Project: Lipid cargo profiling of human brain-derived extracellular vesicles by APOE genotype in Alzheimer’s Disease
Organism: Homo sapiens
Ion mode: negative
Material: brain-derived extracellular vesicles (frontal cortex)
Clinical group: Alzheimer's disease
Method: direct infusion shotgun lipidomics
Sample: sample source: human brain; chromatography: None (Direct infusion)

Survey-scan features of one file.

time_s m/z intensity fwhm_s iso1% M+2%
72 585.435 6.4e4 4 - -
72 865.504 5.9e4 9 - -
72 754.516 5.7e4 10 - -
72 788.583 5.6e4 3 - -
72 965.524 5.0e4 5 - -
73 915.525 5.8e4 17 - -
74 871.535 6.0e4 6 - -
74 664.347 5.4e4 3 - -
74 638.368 4.9e4 4 - -
75 904.950 6.7e4 3 - -
75 799.567 6.1e4 3 - -
75 594.881 5.2e4 6 - -
76 844.948 6.3e4 11 - -
77 858.624 6.5e4 12 - -
77 609.950 6.2e4 4 - -
77 601.461 6.1e4 16 - -
77 821.858 5.5e4 4 - -
77 682.574 5.2e4 3 - -
77 698.471 6.5e4 4 - -
77 648.352 5.7e4 7 - -
79 562.315 6.4e4 18 - -
79 776.437 6.0e4 15 - -
79 873.679 5.8e4 5 - -
79 591.403 5.7e4 5 - -
79 877.509 5.6e4 3 - -
79 741.472 5.3e4 4 - -
79 872.639 4.6e4 5 - -
80 850.637 5.5e4 6 - -
81 700.486 6.0e4 4 - -
81 657.505 5.6e4 5 - -
81 819.615 5.2e4 4 - -
81 727.529 6.4e4 10 - -
81 587.318 5.7e4 7 - -
81 593.425 4.9e4 3 - -
82 893.538 6.1e4 5 - -
82 659.948 6.1e4 5 - -
82 716.414 5.6e4 4 - -
82 774.965 5.4e4 13 - -
82 622.336 4.8e4 4 - -
83 696.374 5.7e4 10 - -
